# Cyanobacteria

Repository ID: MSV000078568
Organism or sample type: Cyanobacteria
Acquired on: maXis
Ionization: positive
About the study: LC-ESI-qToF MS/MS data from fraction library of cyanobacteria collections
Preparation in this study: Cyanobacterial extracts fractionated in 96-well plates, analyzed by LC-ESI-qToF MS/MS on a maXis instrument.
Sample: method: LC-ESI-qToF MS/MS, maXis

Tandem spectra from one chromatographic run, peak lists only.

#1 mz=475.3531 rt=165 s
231.1037 809, 348.7981 856, 362.9186 856, 369.9117 761, 381.1129 761, 387.9804 761, 391.0672 999, 401.2335 856, 402.9492 904, 418.1809 793

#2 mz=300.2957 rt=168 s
162.9738 999, 171.1264 780, 217.9590 670, 235.1748 766, 240.9867 972, 242.9894 849, 263.7348 835, 266.0267 712, 281.2441 712, 283.2110 657

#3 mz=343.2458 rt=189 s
116.9687 113, 135.0891 113, 189.1285 113, 223.1628 116, 240.2329 198, 241.1566 193, 283.2006 150, 284.2079 130, 314.7611 120, 341.2059 999

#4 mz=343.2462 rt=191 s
162.9693 451, 223.0797 419, 225.1180 392, 240.1873 317, 241.1937 354, 283.2025 902, 284.2148 419, 285.2204 467, 341.2090 999, 341.2673 462

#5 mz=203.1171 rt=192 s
113.9611 930, 119.0611 861, 129.0704 878, 137.1342 930, 146.9942 999, 161.0594 947, 162.0357 912, 169.0812 912, 184.0727 964, 201.0710 912

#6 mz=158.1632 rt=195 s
102.0909 999, 106.9986 221, 113.0212 284, 116.0065 289, 116.1051 252, 116.9766 331, 124.9710 242, 135.9159 294, 136.1247 358, 141.9574 263

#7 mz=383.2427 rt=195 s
203.1038 999, 204.1066 133, 205.1128 151, 208.9068 61, 221.1155 150, 244.1320 82, 254.1442 61, 259.1361 64, 345.2354 68, 379.1780 64

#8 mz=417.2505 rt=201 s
95.0905 229, 151.0726 210, 179.0722 233, 189.0872 291, 197.1474 226, 279.0979 214, 340.2034 226, 358.2155 245, 401.2447 214, 415.2097 999

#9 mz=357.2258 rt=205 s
163.0807 372, 187.0786 343, 280.1047 452, 299.1632 999, 299.1966 364, 305.2419 343, 325.1805 532, 339.1871 474, 355.1538 408, 355.1909 991

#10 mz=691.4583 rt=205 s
230.1633 99, 299.1603 135, 339.1940 132, 341.2021 173, 355.1876 129, 356.1902 145, 357.2033 999, 358.2040 250, 359.2239 123, 373.2026 156

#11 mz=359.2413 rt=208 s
111.0455 225, 157.1065 217, 175.1476 250, 213.1673 295, 297.2212 286, 300.1908 229, 327.1861 282, 340.2011 303, 350.2256 233, 357.2059 999

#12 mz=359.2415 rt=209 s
159.1231 299, 169.1027 309, 205.1017 304, 215.1677 337, 231.1120 320, 281.1889 429, 283.2002 348, 300.2078 358, 316.2376 299, 357.2012 999

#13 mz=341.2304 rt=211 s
135.0055 617, 190.0766 461, 239.1424 530, 248.1618 469, 285.2311 495, 288.9924 487, 301.1750 999, 303.2183 565, 310.8855 434, 339.1930 504

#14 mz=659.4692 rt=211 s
173.0785 51, 226.9353 62, 311.1774 62, 340.2029 65, 341.2094 999, 342.2136 324, 343.2214 98, 343.2343 154, 542.2302 57, 583.1801 65

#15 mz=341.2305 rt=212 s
197.1287 738, 239.1390 999, 263.1775 663, 281.1860 486, 283.0784 588, 283.1597 513, 294.1839 607, 301.1791 728, 333.3303 504, 339.1883 663

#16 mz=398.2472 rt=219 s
283.2070 152, 301.2148 329, 319.2294 149, 320.2289 105, 329.1898 108, 341.2083 999, 342.2105 123, 347.2033 104, 368.2081 170, 368.7099 124

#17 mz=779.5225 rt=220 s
341.2070 109, 401.2298 999, 402.2330 276, 403.2355 67

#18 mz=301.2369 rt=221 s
127.0734 381, 143.1057 201, 163.1138 236, 173.1311 203, 197.1316 203, 199.1093 175, 215.1465 293, 216.1481 228, 283.2045 999, 299.1602 637

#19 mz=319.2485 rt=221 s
127.0740 153, 169.1046 157, 173.1315 239, 185.1297 120, 197.1314 160, 215.1395 298, 221.1519 146, 283.2056 360, 284.2044 177, 301.2148 999

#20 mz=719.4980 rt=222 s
341.1668 20, 341.2072 266, 343.2223 59, 344.2225 20, 382.7271 20, 399.2133 36, 401.2295 999, 402.2335 359, 403.2353 40

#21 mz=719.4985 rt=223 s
111.0175 22, 280.8827 23, 341.2088 241, 342.2130 66, 343.2201 60, 345.1649 35, 399.2164 29, 401.2290 999, 402.2321 335, 403.2364 65

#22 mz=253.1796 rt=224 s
151.0617 569, 170.0879 619, 177.1749 679, 180.0948 999, 190.0941 629, 201.0654 579, 203.1361 539, 203.1768 619, 208.0978 529, 219.1042 549

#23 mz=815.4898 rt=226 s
339.2016 58, 341.2075 79, 379.0304 55, 401.2264 268, 402.2359 54, 405.1976 66, 437.1934 999, 438.1964 330, 438.8243 59, 440.1999 61

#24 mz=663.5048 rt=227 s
341.2061 128, 342.2126 46, 343.2228 999, 344.2267 293, 345.2334 112, 437.1891 28, 438.1907 21

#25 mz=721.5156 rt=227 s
341.2075 95, 342.2067 32, 343.2231 254, 344.2263 67, 401.2281 999, 402.2314 359, 403.2383 43

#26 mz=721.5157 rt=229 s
341.2089 89, 342.2066 34, 343.2231 363, 344.2267 67, 345.2303 27, 399.2133 22, 401.2296 999, 402.2313 241, 403.2320 40

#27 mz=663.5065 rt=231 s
343.2254 999, 344.2285 217, 345.2388 193, 346.2426 34

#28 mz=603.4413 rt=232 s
167.0370 26, 283.1658 999, 284.1700 163, 285.1780 39, 329.0197 27, 343.2243 279, 344.2309 53, 345.2368 151, 346.2780 28, 423.1971 28

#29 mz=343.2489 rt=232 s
130.9980 354, 151.0788 348, 283.1616 410, 285.0465 365, 288.2385 679, 327.2018 320, 332.2162 595, 341.1677 999, 341.2061 572, 341.7256 404

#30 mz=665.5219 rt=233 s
343.2239 906, 344.2273 167, 345.2397 999, 346.2436 180, 347.2445 27
